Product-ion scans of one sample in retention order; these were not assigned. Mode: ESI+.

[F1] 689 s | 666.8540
[91.0250, 1024]
[101.8667, 944]
[157.1945, 1064]
[159.0392, 1948]
[227.0612, 10000]
[353.4062, 964]
[363.0970, 4558]
[431.1205, 2008]
[491.1145, 944]
[497.5129, 1064]
[499.1415, 2410]
[523.5935, 1044]
[663.7455, 1024]
[664.7559, 1185]

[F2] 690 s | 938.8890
[121.1261, 1290]
[227.0606, 10000]
[363.1021, 2107]
[431.1251, 2625]
[494.8003, 1248]
[508.8257, 2323]
[510.8192, 1527]
[525.4744, 1268]
[585.5292, 1462]
[635.1723, 3506]
[635.2036, 1892]
[661.5871, 1290]
[699.6122, 3203]
[802.8843, 1226]

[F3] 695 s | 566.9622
[159.0403, 2341]
[227.0605, 8052]
[295.0837, 1947]
[295.1228, 1248]
[331.0201, 1072]
[363.1014, 6216]
[431.1239, 10000]
[464.7407, 1160]
[499.1306, 2407]
[520.9137, 1663]
[548.8976, 1116]
[564.1470, 1116]
[564.3219, 1292]
[564.8836, 1576]

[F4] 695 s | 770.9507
[159.0411, 1927]
[227.0616, 10000]
[228.0625, 1787]
[363.1016, 2319]
[431.1202, 2367]
[499.1375, 4436]
[567.1621, 4624]
[568.1627, 1003]
[635.1769, 1019]
[703.2202, 1176]
[740.3386, 1693]
[750.8632, 1019]
[751.1351, 909]
[751.3766, 925]

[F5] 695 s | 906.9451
[159.0380, 2042]
[227.0610, 10000]
[363.1016, 2817]
[431.1228, 1866]
[470.1668, 1162]
[504.4905, 1302]
[567.1533, 1779]
[635.1780, 3027]
[703.2109, 2148]
[826.9266, 1567]
[886.9819, 1285]
[903.9966, 4436]
[905.0018, 4807]
[905.0791, 1497]

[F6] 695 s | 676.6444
[139.1350, 837]
[212.2340, 1005]
[227.0627, 1859]
[235.2442, 10000]
[236.2466, 1323]
[263.2902, 1172]
[305.3618, 1039]
[337.0862, 1256]
[347.4211, 905]
[476.1975, 854]
[547.8677, 837]
[614.2276, 1172]
[619.6604, 938]
[644.6895, 955]

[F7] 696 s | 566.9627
[159.0398, 4536]
[217.0254, 998]
[219.2439, 998]
[227.0592, 10000]
[295.0840, 3721]
[363.1034, 9800]
[431.1201, 6499]
[432.1278, 1724]
[499.6545, 1724]
[515.4685, 980]
[525.1746, 1125]
[558.6584, 1089]
[564.8785, 1688]
[566.9589, 1089]

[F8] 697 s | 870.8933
[159.0397, 1726]
[179.2052, 1164]
[227.0597, 10000]
[253.1906, 1227]
[363.0992, 1393]
[431.1208, 1476]
[499.1426, 1663]
[567.1567, 1975]
[635.1809, 1143]
[704.2242, 1268]
[839.2368, 1434]
[867.9887, 1102]
[868.0400, 1143]
[868.5535, 1102]

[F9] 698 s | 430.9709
[91.0193, 1010]
[159.0405, 3093]
[184.9783, 721]
[187.1483, 801]
[227.0614, 10000]
[228.0615, 1410]
[229.0615, 753]
[266.0846, 657]
[295.0777, 689]
[325.0511, 673]
[387.4344, 1282]
[389.0462, 625]
[428.9460, 801]
[429.4404, 817]

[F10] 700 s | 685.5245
[158.9613, 3963]
[188.0990, 3413]
[226.9497, 10000]
[266.1770, 3659]
[335.2072, 3720]
[494.5608, 3170]
[497.2593, 3109]
[511.5771, 2987]
[549.3747, 3598]
[562.8836, 3048]
[659.2991, 3659]
[664.2847, 3109]
[675.6495, 2987]
[683.4340, 6339]

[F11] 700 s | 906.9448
[158.9631, 1404]
[226.9515, 10000]
[265.9596, 1462]
[362.9310, 2769]
[430.9152, 2866]
[498.9029, 2280]
[634.8743, 2515]
[702.8630, 2184]
[770.8576, 1930]
[778.7917, 1365]
[885.5609, 2008]
[886.5543, 2222]
[903.5652, 6978]
[904.5698, 6372]

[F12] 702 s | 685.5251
[226.9512, 7387]
[683.4343, 10000]

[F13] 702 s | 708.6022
[226.9494, 1578]
[362.9232, 1335]
[371.1675, 2064]
[439.2024, 1456]
[495.2630, 10000]
[496.2674, 1624]
[551.3260, 7236]
[552.3323, 1912]
[607.3924, 3369]
[608.3953, 1381]
[663.4519, 7251]
[664.4528, 4583]
[665.4630, 2898]
[705.7888, 1138]

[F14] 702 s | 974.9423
[158.9633, 2659]
[226.9504, 10000]
[227.9572, 1711]
[294.9383, 1526]
[313.2133, 1299]
[362.9278, 4968]
[416.9760, 1216]
[430.9124, 2969]
[566.8910, 1505]
[702.8536, 1753]
[702.9277, 1278]
[838.8334, 1320]
[972.6635, 1278]
[973.1819, 1320]

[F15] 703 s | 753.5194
[226.9517, 884]
[498.8979, 1159]
[685.4337, 10000]
[686.4390, 4397]
[687.4374, 1302]
[693.3456, 1194]
[709.3729, 2664]
[710.3815, 1685]
[711.3766, 2091]
[712.3757, 1302]
[740.0084, 801]
[749.5114, 741]
[750.4974, 1075]
[751.2756, 789]

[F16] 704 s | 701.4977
[158.9652, 4302]
[226.9521, 8516]
[303.1912, 1879]
[362.9257, 4009]
[430.9099, 10000]
[498.9012, 1816]
[567.8943, 1566]
[592.0681, 1440]
[634.8810, 1211]
[669.4993, 1420]
[698.4879, 3862]
[698.9861, 4155]
[699.4804, 3633]
[701.5073, 1711]

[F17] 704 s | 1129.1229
[158.9664, 804]
[226.9515, 1246]
[354.8944, 488]
[378.9371, 434]
[430.9179, 759]
[462.3969, 479]
[466.5326, 10000]
[467.2487, 470]
[467.5365, 5571]
[468.5385, 759]
[531.8463, 434]
[634.8737, 479]
[685.4399, 605]
[686.4386, 741]

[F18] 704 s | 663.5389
[226.9511, 3089]
[327.0747, 1491]
[362.9286, 1844]
[383.1382, 3149]
[384.1485, 1491]
[439.2015, 7453]
[440.2014, 1706]
[441.2039, 1644]
[495.2663, 10000]
[496.2706, 2982]
[607.3904, 4242]
[608.3926, 1459]
[609.3990, 1398]
[661.4572, 2304]

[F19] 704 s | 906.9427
[158.9590, 1333]
[226.9515, 10000]
[241.1732, 1085]
[244.2270, 1271]
[362.9244, 1116]
[430.9099, 1550]
[431.9212, 1209]
[498.9022, 1488]
[634.8788, 2140]
[702.8664, 1395]
[770.8458, 2047]
[903.5714, 1798]
[904.5552, 1426]
[904.6832, 1101]

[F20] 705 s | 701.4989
[158.9632, 1493]
[226.9518, 7488]
[291.8550, 1199]
[362.9253, 5339]
[430.9113, 10000]
[431.9097, 1335]
[449.8055, 1402]
[498.9036, 2669]
[499.9101, 2510]
[566.8906, 2624]
[686.4669, 1448]
[698.4864, 5677]
[698.9821, 3099]
[699.4874, 2420]

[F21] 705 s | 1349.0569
[265.9659, 294]
[362.9189, 342]
[610.7310, 342]
[638.9100, 287]
[650.8092, 294]
[685.3152, 356]
[685.4337, 10000]
[686.4361, 3601]
[687.4384, 2410]
[689.4416, 329]
[726.4648, 377]
[744.8637, 349]
[776.9930, 308]
[1171.2836, 322]

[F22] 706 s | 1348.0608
[134.9982, 467]
[226.9506, 1705]
[362.9163, 710]
[675.4251, 457]
[685.4316, 10000]
[686.4365, 5664]
[687.1260, 447]
[687.4385, 883]
[687.5380, 477]
[688.4375, 548]
[694.3268, 447]
[726.4597, 497]
[1218.7297, 487]
[1348.0442, 497]

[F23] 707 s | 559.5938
[106.9533, 6831]
[158.9657, 8001]
[226.9501, 9165]
[284.8150, 8330]
[328.8521, 8501]
[342.9827, 9001]
[357.1435, 7331]
[358.1444, 7002]
[422.8900, 7501]
[493.1237, 6667]
[524.8708, 10000]
[555.8854, 6667]
[556.4438, 6667]
[556.5452, 6667]

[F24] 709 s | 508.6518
[195.1152, 3386]
[226.9506, 10000]
[227.9509, 5078]
[230.9347, 3224]
[256.2927, 3145]
[257.2972, 3224]
[281.1837, 3145]
[284.3221, 3548]
[439.1649, 4193]
[451.7924, 3386]
[483.7449, 3145]
[504.7043, 3145]
[506.5699, 4676]
[506.9260, 3386]

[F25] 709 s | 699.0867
[158.9655, 754]
[205.0496, 845]
[226.9508, 10000]
[227.9599, 754]
[237.1566, 1191]
[294.9324, 814]
[311.2917, 1116]
[362.9279, 1810]
[410.2556, 769]
[430.9140, 6382]
[566.8877, 4285]
[606.4075, 1025]
[696.6541, 1448]
[697.3986, 769]

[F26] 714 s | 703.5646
[158.9629, 1669]
[174.8659, 767]
[226.9522, 10000]
[243.9421, 1035]
[362.9254, 1340]
[430.9150, 4629]
[495.2748, 889]
[498.9053, 1340]
[566.8925, 1925]
[567.8923, 695]
[634.8832, 1779]
[700.5109, 877]
[700.5615, 877]
[701.4098, 1389]

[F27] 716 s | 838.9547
[158.9647, 2671]
[226.9526, 10000]
[336.9326, 1466]
[345.8884, 1225]
[362.9292, 3433]
[430.9157, 1526]
[468.8276, 1426]
[546.8720, 1265]
[566.8909, 7368]
[634.8757, 3132]
[702.8641, 6206]
[704.8610, 1466]
[770.8484, 1265]
[835.5939, 1245]

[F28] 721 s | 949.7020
[226.9516, 3356]
[362.9294, 2306]
[517.2616, 5182]
[518.2593, 4701]
[534.2643, 2922]
[535.2656, 2649]
[589.2456, 2123]
[619.2952, 3174]
[620.2938, 4225]
[621.2690, 4931]
[707.3052, 10000]
[708.3188, 1963]
[845.5574, 2351]
[846.5520, 1986]

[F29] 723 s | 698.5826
[158.9648, 1870]
[226.9514, 10000]
[230.1518, 839]
[362.9264, 1714]
[374.2921, 1014]
[396.2388, 927]
[430.9142, 5771]
[475.8120, 874]
[498.8987, 3059]
[566.8807, 2534]
[619.9112, 892]
[634.8756, 944]
[695.5415, 979]
[696.1167, 979]

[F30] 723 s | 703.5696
[158.9626, 3262]
[226.9514, 10000]
[227.9559, 1128]
[362.9267, 6279]
[430.9153, 8247]
[431.9154, 1189]
[494.5652, 991]
[498.8911, 1478]
[566.8893, 4832]
[567.8872, 2119]
[634.8854, 915]
[663.4327, 1174]
[699.6533, 1021]
[699.9298, 975]

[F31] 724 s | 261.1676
[98.0651, 7502]
[158.9656, 7889]
[178.9893, 8657]
[205.1860, 9813]
[213.9711, 9038]
[234.7659, 9425]
[252.1174, 9619]
[258.2750, 6156]
[259.0166, 7695]
[259.0775, 7114]
[259.1150, 5000]
[259.1511, 10000]
[259.1927, 7889]

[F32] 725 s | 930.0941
[144.0737, 3909]
[158.9692, 4211]
[226.9491, 10000]
[265.9765, 3760]
[269.1400, 3760]
[362.9153, 4512]
[420.8857, 6313]
[503.2324, 4963]
[505.3044, 3984]
[846.5605, 4587]
[847.5601, 6616]
[852.6890, 4211]
[865.7535, 4211]
[926.6575, 4060]

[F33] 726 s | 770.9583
[158.9646, 2561]
[226.9521, 10000]
[227.9529, 991]
[273.1901, 1021]
[362.9246, 3125]
[430.9121, 5806]
[431.9204, 1539]
[498.9013, 4573]
[566.8818, 3171]
[567.9004, 1052]
[593.3998, 975]
[634.8746, 2866]
[702.8660, 1860]
[723.4927, 960]

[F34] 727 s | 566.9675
[158.9640, 5918]
[226.9521, 10000]
[227.9536, 1626]
[282.3138, 761]
[294.9387, 2908]
[296.9500, 1090]
[362.9277, 8770]
[363.9249, 1003]
[430.9142, 8218]
[447.3663, 779]
[498.9006, 1124]
[533.3430, 883]
[564.8681, 796]
[565.3458, 1315]

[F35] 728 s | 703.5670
[158.9624, 1970]
[217.1937, 897]
[226.9517, 10000]
[227.9548, 985]
[294.9367, 1147]
[362.9266, 3472]
[363.9248, 1147]
[399.6526, 985]
[430.9133, 7705]
[498.9060, 2588]
[566.8897, 3367]
[567.8915, 1235]
[663.4384, 912]
[701.4021, 1132]

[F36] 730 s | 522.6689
[111.1149, 3695]
[226.9994, 3625]
[245.1094, 3695]
[270.3148, 10000]
[298.3712, 3334]
[351.1117, 3480]
[392.2252, 3914]
[395.4865, 3695]
[476.9893, 3552]
[483.8538, 3334]
[487.0063, 3407]
[518.2460, 3261]
[520.3181, 3189]
[520.5844, 9855]

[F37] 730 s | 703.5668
[158.9639, 1165]
[226.9513, 10000]
[227.9608, 697]
[294.9385, 843]
[362.9264, 2529]
[363.9303, 812]
[430.9127, 6919]
[498.9030, 1592]
[566.8876, 3237]
[634.8706, 1270]
[669.4791, 614]
[669.8550, 739]
[699.3934, 676]
[701.4095, 676]

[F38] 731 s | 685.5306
[167.1029, 3449]
[226.9508, 3792]
[251.1017, 3656]
[340.2178, 4621]
[359.1927, 3449]
[608.3837, 3862]
[666.7693, 3585]
[666.9492, 3656]
[672.6033, 5382]
[675.3048, 4553]
[682.1110, 10000]
[682.4620, 4414]
[683.4330, 9791]
[683.8634, 4344]

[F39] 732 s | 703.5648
[90.9804, 743]
[158.9631, 2710]
[226.9518, 10000]
[294.9353, 903]
[362.9271, 1510]
[430.9143, 6250]
[431.9185, 1139]
[498.9003, 2673]
[566.8876, 3206]
[567.8916, 792]
[634.8677, 792]
[669.9586, 804]
[701.4218, 1869]
[701.6410, 1114]

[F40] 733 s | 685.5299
[226.9509, 9820]
[277.1760, 4820]
[315.2026, 5266]
[430.9051, 7592]
[450.8450, 6965]
[451.0985, 4730]
[453.9726, 5090]
[511.9553, 5356]
[614.9081, 5356]
[661.7634, 4644]
[667.0974, 4910]
[675.8367, 4820]
[682.0991, 9107]
[683.4263, 10000]

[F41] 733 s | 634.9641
[158.9629, 3989]
[226.9519, 10000]
[227.9550, 1589]
[294.9395, 1088]
[362.9280, 6943]
[430.9130, 9224]
[431.9171, 1261]
[432.9097, 1140]
[498.9003, 2332]
[499.9054, 1122]
[566.8854, 1174]
[632.4268, 1157]
[632.5587, 1122]
[633.4216, 1589]

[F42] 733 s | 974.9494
[158.9627, 2971]
[226.9514, 10000]
[294.9361, 1497]
[327.7059, 1279]
[351.7308, 1279]
[362.9249, 5576]
[430.9146, 2386]
[466.5338, 8462]
[467.5357, 3081]
[468.5303, 1279]
[498.8965, 1279]
[566.8984, 1714]
[702.8671, 4338]
[838.8341, 4795]

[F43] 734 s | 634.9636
[158.9650, 5908]
[160.9691, 867]
[224.0860, 982]
[226.9533, 10000]
[298.3129, 786]
[353.1842, 900]
[361.2431, 786]
[362.9268, 6201]
[363.9233, 1179]
[430.9119, 5679]
[431.9513, 900]
[498.8996, 1342]
[499.9196, 802]
[633.4225, 1719]

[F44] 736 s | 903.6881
[158.9631, 1722]
[226.9513, 10000]
[227.9522, 2947]
[294.9412, 1390]
[362.9239, 4543]
[430.9179, 4294]
[531.2377, 1494]
[591.2659, 2449]
[634.8807, 3174]
[702.8624, 4087]
[770.8534, 3071]
[771.8492, 1307]
[900.6013, 1432]
[901.5771, 1287]

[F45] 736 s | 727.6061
[226.9514, 881]
[226.9966, 335]
[227.9539, 329]
[256.1654, 335]
[449.2836, 335]
[563.3704, 349]
[685.4363, 10000]
[686.4424, 5737]
[687.4445, 1196]
[713.2805, 342]
[724.4891, 355]
[725.0302, 375]
[725.2391, 355]
[725.4695, 329]

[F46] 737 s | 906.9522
[226.9521, 10000]
[362.9248, 5205]
[430.9102, 1775]
[498.8983, 2456]
[531.2369, 1183]
[559.2321, 1036]
[566.8888, 1835]
[591.2629, 1656]
[634.8794, 2515]
[702.8618, 3196]
[770.8500, 3936]
[838.8335, 2072]
[903.5563, 1538]
[904.5652, 1450]

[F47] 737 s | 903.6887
[158.9631, 1376]
[226.9497, 10000]
[294.9333, 1208]
[362.9258, 2869]
[430.9091, 1544]
[566.8845, 1644]
[567.8790, 1208]
[591.2560, 1644]
[634.8738, 3289]
[661.3017, 1225]
[702.8604, 1577]
[770.8605, 1460]
[886.5436, 1393]
[900.6133, 1326]

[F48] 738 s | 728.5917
[226.9522, 1327]
[375.2010, 592]
[377.2658, 569]
[549.1457, 616]
[596.9962, 628]
[621.0856, 604]
[659.8192, 580]
[685.4336, 10000]
[686.4376, 9028]
[687.4356, 2346]
[688.4424, 829]
[707.4775, 616]
[725.5432, 865]
[725.8166, 616]

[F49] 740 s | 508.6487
[90.9784, 4304]
[256.2632, 10000]
[256.3207, 3839]
[257.2630, 3971]
[270.3168, 6421]
[286.2924, 4633]
[291.1565, 3576]
[371.1570, 5960]
[379.9454, 3243]
[439.1510, 3442]
[490.5251, 3773]
[493.5547, 4172]
[506.5619, 4633]
[506.6062, 4040]

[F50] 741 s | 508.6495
[122.0955, 4312]
[180.1252, 4571]
[226.9515, 5259]
[256.2660, 5085]
[256.2970, 5259]
[257.3031, 4224]
[270.3119, 8623]
[284.2954, 10000]
[285.2971, 7503]
[306.3109, 4224]
[371.1603, 5344]
[372.1617, 4224]
[505.5462, 4829]
[506.5624, 5173]

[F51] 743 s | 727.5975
[226.9530, 1191]
[242.9180, 686]
[272.6972, 674]
[320.8613, 758]
[549.3564, 638]
[617.1260, 662]
[621.4289, 650]
[660.3110, 638]
[682.7293, 806]
[685.4382, 10000]
[686.4401, 5391]
[687.4431, 2346]
[687.5208, 1131]
[713.2220, 770]

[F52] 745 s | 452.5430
[102.0960, 4138]
[158.9660, 4828]
[200.1981, 10000]
[226.9515, 4943]
[228.2364, 3218]
[243.2874, 4253]
[256.2670, 4828]
[257.2654, 4368]
[294.9377, 4828]
[297.2728, 4598]
[358.1189, 6207]
[385.1794, 6207]
[413.2662, 3563]

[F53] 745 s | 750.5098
[158.9605, 222]
[226.9509, 742]
[494.5688, 248]
[653.3157, 331]
[693.3514, 304]
[694.3485, 201]
[694.3718, 207]
[696.3438, 204]
[709.3814, 10000]
[710.3850, 4961]
[711.3804, 3552]
[712.3798, 1368]
[713.3896, 367]
[746.8469, 201]

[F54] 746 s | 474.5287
[158.9637, 4625]
[243.9399, 5123]
[288.1367, 5000]
[336.9307, 5375]
[362.9288, 4625]
[404.2493, 4499]
[405.1339, 5375]
[406.0315, 6500]
[415.3541, 5499]
[453.3722, 6624]
[471.3926, 5375]
[472.2700, 4874]
[472.3293, 9373]
[472.4916, 10000]

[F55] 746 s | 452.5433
[164.9158, 2325]
[226.9572, 3199]
[228.2324, 10000]
[257.2657, 2500]
[259.0209, 2734]
[260.0370, 2558]
[294.9620, 2558]
[354.9185, 2093]
[381.2973, 2210]
[384.2052, 2442]
[419.7697, 3374]
[433.3884, 2617]
[450.2340, 2384]
[450.7492, 2325]

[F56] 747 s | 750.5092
[226.9519, 269]
[494.5802, 286]
[693.3490, 381]
[695.3447, 265]
[709.3795, 10000]
[709.5440, 241]
[710.3832, 4512]
[711.3784, 4985]
[712.3832, 2271]
[713.3823, 720]
[746.8446, 265]
[747.8581, 275]

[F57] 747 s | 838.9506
[158.9672, 1731]
[226.9516, 9668]
[294.9373, 1713]
[362.9270, 10000]
[430.9161, 6108]
[431.9246, 1829]
[498.9203, 2004]
[550.3842, 1459]
[566.8911, 3308]
[634.8727, 2316]
[702.8655, 7256]
[703.8764, 2004]
[704.8583, 1478]
[770.8508, 2549]

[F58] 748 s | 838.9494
[158.9629, 1940]
[226.9512, 10000]
[294.9412, 673]
[362.9274, 2769]
[430.9148, 1813]
[431.9098, 1355]
[498.9017, 1647]
[566.8889, 2749]
[567.8889, 1004]
[634.8759, 1541]
[702.8617, 3577]
[770.8502, 1637]
[827.0337, 975]
[835.5675, 643]

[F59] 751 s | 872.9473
[158.9832, 1333]
[185.0033, 1149]
[226.9818, 10000]
[362.9750, 5884]
[430.9688, 4966]
[498.9627, 2620]
[566.9617, 4783]
[634.9567, 1678]
[759.6758, 1426]
[804.9536, 1310]
[830.3975, 1448]
[831.3871, 1196]
[832.3989, 1931]
[869.7787, 1448]

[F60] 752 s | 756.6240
[226.9809, 1242]
[362.9752, 461]
[490.2283, 603]
[695.4384, 621]
[696.4437, 1218]
[711.4725, 6533]
[712.4738, 10000]
[713.4762, 2969]
[714.4771, 1124]
[715.4876, 414]
[725.5802, 408]
[740.0773, 627]
[752.4981, 461]
[756.6277, 721]

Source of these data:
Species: Cyanobacteria
Acquired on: maXis
Preparation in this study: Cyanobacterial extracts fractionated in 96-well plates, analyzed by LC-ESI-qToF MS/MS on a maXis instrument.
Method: LC-ESI-qToF MS/MS, maXis
Study: Cyanobacteria
MassIVE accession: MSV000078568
